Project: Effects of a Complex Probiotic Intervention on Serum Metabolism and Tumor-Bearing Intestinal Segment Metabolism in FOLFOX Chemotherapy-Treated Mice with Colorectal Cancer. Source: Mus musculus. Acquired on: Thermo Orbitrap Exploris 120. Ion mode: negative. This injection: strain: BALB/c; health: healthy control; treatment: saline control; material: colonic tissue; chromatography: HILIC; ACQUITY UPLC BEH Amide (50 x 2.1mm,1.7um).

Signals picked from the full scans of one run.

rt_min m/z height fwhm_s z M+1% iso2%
1.98 746.408 4.2e5 4 - - -
1.98 360.109 2.7e5 5 - - -
1.98 227.066 2.3e5 11 - - -
1.98 275.057 2.2e5 15 - - -
1.98 282.082 2.1e5 9 - - -
1.98 308.034 2.0e5 4 - - -
1.98 97.004 1.7e5 7 - - -
1.98 161.035 1.5e5 7 - - -
1.98 259.057 1.5e5 5 - - -
1.99 903.617 1.8e6 3 1 60 -
1.99 450.297 1.5e6 3 1 26 -
1.99 556.360 1.5e6 3 1 24 -
1.99 919.649 7.2e5 3 1 62 -
1.99 917.636 6.7e5 4 1 38 -
1.99 393.197 5.8e5 5 - - -
1.99 549.290 5.0e5 3 - - -
1.99 901.602 4.9e5 4 1 60 -
1.99 529.324 4.4e5 3 - - -
1.99 546.315 4.3e5 3 - - -
1.99 450.261 3.8e5 3 - - -
1.99 927.617 3.8e5 3 1 63 -
1.99 565.264 3.7e5 3 - - -
1.99 562.288 2.4e5 3 - - -
1.99 754.375 2.0e5 3 - - -
1.99 118.041 1.7e5 11 - - -
2.00 590.330 7.3e5 4 1 24 -
2.00 269.248 2.5e5 45 - - -
2.00 380.141 2.1e5 3 - - -
2.01 877.602 2.1e6 3 1 46 -
2.01 501.292 1.3e6 4 1 29 -
2.01 515.308 1.1e6 3 - - -
2.01 550.312 8.0e5 3 1 21 -
2.01 891.619 7.4e5 3 - - -
2.01 520.300 5.7e5 3 - - -
2.01 630.323 5.4e5 3 - - -
2.01 566.286 4.8e5 3 - - -
2.01 109.040 4.1e5 8 - - -
2.01 875.586 4.0e5 3 - - -
2.01 846.583 3.8e5 3 - - -
2.01 720.393 3.5e5 3 - - -
2.01 649.320 2.2e5 3 - - -
2.01 728.359 2.2e5 3 - - -
2.01 346.044 2.1e5 19 - - -
2.01 974.458 1.8e5 3 - - -
2.01 95.025 1.7e5 37 - - -
2.01 112.040 1.7e5 25 - - -
2.01 257.238 1.7e5 9 - - -
2.01 133.031 1.7e5 7 - - -
2.01 197.056 1.6e5 6 - - -
2.01 744.332 1.5e5 3 - - -
2.01 114.019 1.5e5 25 - - -
2.02 111.019 2.0e6 4 - - -
2.02 497.310 1.6e6 4 1 34 5
2.02 523.275 1.0e6 3 1 32 -
2.02 330.202 9.9e5 6 1 18 -
2.02 539.248 7.6e5 3 1 31 -
2.02 392.032 7.1e5 7 1 19 -
2.02 418.109 4.6e5 3 - - -
2.02 395.032 4.0e5 8 - - -
2.02 536.274 3.7e5 3 - - -
2.02 240.098 3.7e5 9 - - -
2.02 106.041 3.3e5 11 - - -
2.02 435.208 3.0e5 3 - - -
2.02 347.035 3.0e5 3 - - -
2.02 307.042 2.9e5 3 - - -
2.02 303.093 2.6e5 10 - - -
2.02 121.029 2.2e5 50 - - -
2.02 332.266 1.7e5 105 - - -
2.02 171.040 1.6e5 20 - - -
2.03 156.990 1.3e6 7 - - -
2.03 134.894 5.7e5 15 - - -
2.03 485.090 4.7e5 7 1 23 -
2.03 247.013 4.3e5 8 - - -
2.03 174.001 3.2e5 9 - - -
2.03 210.037 3.2e5 7 - - -
2.03 188.035 3.1e5 6 - - -
2.03 239.986 2.5e5 3 - - -
2.03 171.014 2.4e5 17 - - -
2.03 231.035 2.2e5 6 - - -
2.03 98.020 2.2e5 6 - - -
2.03 675.360 1.8e5 6 - - -
2.03 521.259 1.6e5 5 - - -
2.03 248.972 1.6e5 62 - - -
2.05 217.002 1.0e6 6 - - -
2.05 201.025 9.5e5 6 1 14 18
2.05 228.993 6.6e5 15 - - -
2.05 129.019 5.5e5 16 - - -
2.05 160.061 5.3e5 3 - - -
2.05 365.049 3.0e5 6 - - -
2.05 503.266 1.9e5 7 - - -
2.05 308.001 1.9e5 24 - - -
2.05 148.040 1.6e5 7 - - -
2.05 131.071 1.6e5 3 - - -
2.05 325.031 1.5e5 7 - - -
2.06 151.061 1.2e6 5 - - -
2.06 352.049 8.0e5 9 1 21 -
2.06 349.075 4.2e5 7 - - -
2.06 184.061 2.4e5 5 - - -
2.06 174.016 2.3e5 3 - - -
2.06 104.043 2.3e5 3 - - -
2.06 257.042 1.8e5 7 - - -
2.06 325.097 1.6e5 5 - - -
2.06 495.243 1.6e5 3 - - -
2.07 287.056 1.8e6 3 - - -
2.07 302.054 7.6e5 4 - - -
2.07 368.023 5.2e5 7 - - -
2.07 98.027 3.3e5 3 - - -
2.07 505.255 1.5e5 6 - - -
2.08 249.078 1.2e6 5 1 9 -
2.08 284.061 6.8e5 11 1 12 63
2.08 286.176 5.1e5 3 - - -
2.08 269.053 3.1e5 4 - - -
2.08 248.081 3.1e5 5 - - -
2.08 349.171 2.0e5 3 - - -
2.09 470.274 6.6e5 8 1 27 -
2.09 279.134 4.0e5 3 - - -
2.09 492.256 4.0e5 5 1 27 -
2.09 508.230 3.1e5 5 1 30 -
2.09 233.077 2.6e5 4 - - -
2.09 289.036 2.5e5 11 - - -
2.09 443.255 2.4e5 6 - - -
2.09 335.059 2.0e5 7 - - -
2.09 197.066 1.9e5 3 - - -
2.09 489.281 1.9e5 6 - - -
2.09 150.041 1.8e5 3 - - -
2.09 157.011 1.7e5 7 - - -
2.09 136.891 1.6e5 17 - - -
2.10 305.055 3.4e5 3 - - -
2.10 291.044 3.1e5 4 - - -
2.10 540.329 2.4e5 3 - - -
2.10 368.050 2.2e5 3 - - -
2.10 255.159 2.0e5 5 - - -
2.10 227.999 1.5e5 17 - - -
2.11 265.118 7.2e5 3 - - -
2.11 247.042 1.7e5 3 - - -
2.11 444.080 1.7e5 3 - - -
2.12 200.061 9.6e5 5 - - -
2.12 225.926 1.8e5 16 - - -
2.13 209.948 6.9e5 16 1 13 16
2.13 191.082 2.3e5 3 - - -
2.13 215.072 1.7e5 3 - - -
2.15 119.946 3.1e5 23 - - -
2.15 206.974 2.2e5 24 - - -
2.15 172.993 1.7e5 7 - - -
2.16 201.124 8.9e5 3 - - -
2.16 285.170 4.5e5 5 - - -
2.16 188.971 2.3e5 7 - - -
2.16 343.128 1.5e5 3 - - -
2.17 129.030 6.3e5 4 - - -
2.17 231.134 6.1e5 4 1 16 -
2.17 202.987 4.5e5 9 - - -
2.17 187.009 3.5e5 9 - - -
2.17 86.024 3.5e5 4 - - -
2.17 235.108 2.5e5 3 - - -
2.17 340.067 1.8e5 3 - - -
2.17 336.080 1.6e5 4 - - -
2.17 229.144 1.5e5 4 - - -
2.18 221.092 1.9e6 4 1 12 -
2.18 251.103 1.0e6 4 1 13 -
2.18 328.039 5.2e5 4 - - -
2.18 305.056 2.0e5 3 - - -
2.18 288.082 2.0e5 3 - - -
2.18 306.070 2.0e5 4 - - -
2.18 153.030 1.8e5 4 - - -
2.18 344.013 1.8e5 4 - - -
2.19 160.040 1.7e6 3 - - -
2.19 204.029 9.5e5 3 1 11 -
2.19 306.057 7.9e5 4 1 10 -
2.19 127.001 7.3e5 18 - - -
2.19 582.376 4.2e5 3 - - -
2.19 393.161 3.1e5 5 - - -
2.19 330.166 2.4e5 5 - - -
2.19 142.975 2.3e5 16 - - -
2.19 302.098 2.2e5 5 - - -
2.19 484.303 1.8e5 3 - - -
2.19 305.073 1.7e5 4 - - -
2.19 206.045 1.7e5 4 - - -
2.20 393.263 4.3e5 5 1 31 -
2.20 259.012 2.6e5 3 - - -
2.20 142.050 2.3e5 5 - - -
2.20 115.003 1.6e5 38 - - -
2.20 640.417 1.6e5 3 - - -
2.21 488.090 4.1e5 13 1 20 -
2.21 157.025 2.6e5 14 - - -
2.22 556.360 6.3e5 3 - - -
2.22 336.061 3.3e5 9 - - -
2.22 559.335 2.5e5 3 - - -
2.22 614.402 2.5e5 3 - - -
2.22 482.324 2.5e5 3 - - -
2.24 628.310 2.9e5 4 1 29 20
2.24 252.978 2.0e5 4 - - -
2.24 315.973 1.8e5 3 - - -
2.24 268.952 1.6e5 3 - - -
2.25 480.308 5.6e5 3 - - -
2.25 423.274 1.9e5 5 - - -
2.25 101.981 1.6e5 16 - - -
2.26 394.161 4.0e5 5 1 21 -
2.26 602.294 3.9e5 3 1 27 -
2.26 468.307 1.9e5 3 - - -
2.27 162.939 5.7e5 26 - - -
2.27 190.071 3.9e5 4 - - -
2.27 172.097 1.5e5 4 - - -
2.28 143.991 4.9e5 18 - - -
2.28 454.292 4.8e5 3 - - -
2.29 249.091 3.7e5 6 - - -
2.29 222.951 2.8e5 22 - - -
2.30 278.087 4.5e5 8 1 14 -
2.30 314.064 4.2e5 7 1 11 28
2.30 570.282 3.8e5 3 1 27 -
2.30 572.297 3.6e5 3 - - -
2.30 508.303 1.7e5 3 - - -
2.30 260.077 1.6e5 5 - - -
2.32 568.266 2.0e6 3 1 30 -
2.32 88.040 1.9e6 5 1 4 -
2.32 220.082 8.2e5 7 1 8 -
2.32 119.034 7.9e5 7 - - -
2.32 351.139 3.4e5 3 - - -
2.32 215.027 3.1e5 3 - - -
2.32 349.099 3.1e5 24 - - -
2.32 506.287 2.7e5 3 1 34 -
2.32 212.053 1.8e5 4 - - -
2.32 100.040 1.6e5 7 - - -
2.33 134.047 1.1e6 21 1 6 -
2.33 251.103 6.3e5 4 1 13 -
2.33 231.134 5.5e5 4 1 13 -
2.33 544.266 5.0e5 4 1 36 -
2.33 280.103 3.7e5 6 - - -
2.33 242.051 3.1e5 11 - - -
2.33 227.139 2.1e5 7 - - -
2.34 522.282 1.0e6 3 1 26 -
2.34 643.287 6.8e5 3 1 38 16
2.34 399.080 1.7e5 7 - - -
2.35 619.287 1.3e6 3 1 31 13
2.35 480.272 6.4e5 3 1 23 -
2.35 162.055 5.0e5 5 - - -
2.35 581.308 3.4e5 3 1 28 -
2.35 117.055 3.1e5 5 - - -
2.35 431.106 2.5e5 6 - - -
2.36 222.097 1.2e6 4 1 10 -
2.36 294.994 7.3e5 25 - - -
2.36 291.022 4.9e5 4 - - -
2.36 288.048 4.3e5 5 - - -
2.36 258.074 4.0e5 4 - - -
2.36 236.078 3.2e5 4 - - -
2.36 306.996 2.4e5 5 - - -
2.36 520.266 2.0e5 3 - - -
2.36 304.022 1.9e5 5 - - -
2.37 555.292 1.7e5 3 - - -
2.38 166.036 1.8e6 5 1 5 -
2.38 310.968 2.9e5 24 - - -
2.38 197.042 2.3e5 18 - - -
2.38 253.092 2.2e5 4 - - -
2.39 251.014 2.9e5 5 - - -
2.39 188.082 2.7e5 5 - - -
2.39 229.032 2.2e5 5 - - -
2.39 292.019 2.2e5 14 - - -
2.39 609.276 1.6e5 3 - - -
2.41 183.015 9.0e5 8 1 7 -
2.41 546.280 2.9e5 3 1 29 -
2.41 562.253 1.5e5 3 - - -
2.42 203.999 4.0e5 13 1 14 -
2.42 99.006 2.4e5 18 - - -
2.42 236.991 2.0e5 13 1 23 -
2.43 219.977 6.6e5 14 - - -
2.43 283.028 3.6e5 11 1 17 13
2.43 299.005 3.1e5 11 - - -
2.43 381.006 1.8e5 5 - - -
2.43 207.138 1.7e5 5 - - -
2.43 510.319 1.6e5 3 - - -
2.43 301.979 1.5e5 12 - - -
2.44 508.303 4.4e5 3 - - -
2.44 266.084 3.5e5 3 - - -
2.44 173.092 2.3e5 3 - - -
2.44 496.266 2.0e5 3 - - -
2.44 619.287 1.8e5 3 - - -
2.45 597.303 5.1e5 3 - - -
2.45 344.082 2.0e5 4 - - -
2.45 168.066 1.8e5 4 - - -
2.46 201.124 1.6e6 3 1 7 -
2.46 246.074 1.5e6 3 1 13 -
2.46 306.082 9.1e5 3 1 27 13
2.46 327.217 7.8e5 5 1 24 -
2.46 262.048 7.1e5 3 - - -
2.46 322.060 6.8e5 3 - - -
2.46 284.266 6.7e5 56 - - -
2.46 272.061 5.5e5 9 - - -
2.46 249.048 4.4e5 3 - - -
2.46 351.131 3.6e5 3 - - -
2.46 482.287 2.8e5 3 - - -
2.46 204.063 2.6e5 3 - - -
2.46 329.232 2.6e5 7 - - -
2.46 388.085 2.5e5 3 - - -
2.46 404.061 2.3e5 3 - - -
2.46 300.038 2.2e5 7 - - -
2.46 240.046 2.0e5 18 - - -
2.46 309.057 1.9e5 4 - - -
2.46 281.113 1.9e5 3 - - -
2.46 265.022 1.7e5 3 - - -
2.47 253.216 2.0e6 101 - - -
2.47 147.045 1.1e6 5 - - -
2.47 380.060 6.1e5 3 - - -
2.47 473.116 5.4e5 7 - - -
2.47 367.061 5.0e5 4 - - -
2.47 286.002 4.9e5 7 - - -
2.47 665.326 3.7e5 3 - - -
2.47 469.143 3.1e5 3 - - -
2.47 586.341 2.9e5 3 - - -
2.47 309.941 2.3e5 5 - - -
2.47 356.029 1.8e5 4 - - -
2.47 340.042 1.7e5 3 - - -
2.47 318.060 1.6e5 3 - - -
2.47 446.090 1.6e5 3 - - -
2.48 628.169 2.0e6 3 1 24 -
2.48 345.079 1.9e6 4 - - -
2.48 364.086 1.0e6 3 - - -
2.48 571.287 9.9e5 3 - - -
2.48 719.177 8.1e5 3 - - -
2.48 601.150 5.9e5 3 - - -
2.48 458.068 5.8e5 3 - - -
2.48 565.174 5.7e5 3 - - -
2.48 146.045 3.8e5 5 - - -
2.48 383.034 3.5e5 3 - - -
2.48 474.041 3.5e5 3 - - -
2.48 493.107 3.2e5 3 - - -
2.48 297.242 1.5e5 64 - - -
2.48 155.046 1.5e5 13 - - -
2.49 581.308 8.9e5 3 - - -
2.49 199.037 6.7e5 4 - - -
2.49 612.070 4.0e5 4 - - -
2.49 135.970 3.7e5 33 - - -
2.49 172.061 2.7e5 6 - - -
2.51 196.001 2.0e6 6 - - -
2.51 236.004 1.6e6 35 1 9 -
2.51 258.054 1.4e6 6 1 9 -
2.51 224.067 1.3e6 5 1 9 -
2.51 368.050 1.3e6 4 1 15 -
2.51 280.235 1.1e6 101 - - -
2.51 321.050 1.1e6 5 - - -
2.51 345.021 1.0e6 4 - - -
2.51 226.082 7.5e5 5 - - -
2.51 393.239 6.8e5 5 1 19 -
2.51 267.025 6.6e5 5 1 13 -
2.51 228.063 6.5e5 5 - - -
2.51 275.033 6.4e5 9 - - -
2.51 261.054 6.3e5 5 - - -
2.51 292.129 6.2e5 3 - - -
2.51 272.033 5.2e5 5 - - -
2.51 289.078 4.8e5 5 - - -
2.51 427.068 4.6e5 4 1 25 45
2.51 259.012 4.4e5 5 - - -
2.51 402.043 3.6e5 6 - - -
2.51 195.044 3.4e5 3 - - -
2.51 491.089 3.1e5 5 - - -
2.51 213.051 3.1e5 5 - - -
2.51 241.216 3.1e5 46 - - -
2.51 276.065 3.1e5 6 - - -
2.51 85.029 2.9e5 5 - - -
2.51 485.090 2.9e5 3 - - -
2.51 180.077 2.9e5 5 - - -
2.51 280.114 2.6e5 5 - - -
2.51 289.103 2.6e5 3 - - -
2.51 338.011 2.4e5 3 - - -
2.51 131.084 2.3e5 3 - - -
2.51 208.001 2.3e5 9 - - -
2.51 419.255 2.3e5 7 - - -
2.51 615.334 2.1e5 3 - - -
2.51 120.969 2.1e5 7 - - -
2.51 158.048 2.1e5 7 - - -
2.51 442.229 2.0e5 3 - - -
2.51 317.147 1.9e5 3 - - -
2.51 302.096 1.8e5 9 - - -
2.51 286.049 1.8e5 4 - - -
2.51 488.090 1.8e5 5 - - -
2.51 415.053 1.7e5 4 - - -
2.51 327.011 1.6e5 5 - - -
2.51 375.069 1.6e5 4 - - -
2.51 243.098 1.5e5 6 - - -
2.52 305.055 1.4e6 5 1 17 -
2.52 344.953 1.2e6 4 - - -
2.52 293.175 9.8e5 9 1 18 -
2.52 221.092 8.7e5 3 - - -
2.52 306.998 8.5e5 3 - - -
2.52 459.057 8.3e5 3 - - -
2.52 272.098 8.2e5 6 1 24 16
2.52 416.095 8.1e5 4 1 12 -
2.52 288.075 7.9e5 5 - - -
2.52 374.084 6.6e5 4 - - -
2.52 308.054 6.3e5 5 - - -
2.52 227.067 6.1e5 5 - - -
2.52 266.041 5.2e5 7 - - -
2.52 379.066 4.9e5 3 - - -
2.52 285.084 4.7e5 5 - - -
2.52 381.107 4.5e5 3 - - -
2.52 360.047 4.5e5 3 - - -
2.52 318.112 4.4e5 3 - - -
2.52 371.050 4.3e5 4 - - -
2.52 252.920 4.1e5 4 - - -
2.52 299.137 3.4e5 3 - - -
2.52 215.108 3.1e5 4 - - -
2.52 429.931 3.1e5 3 - - -
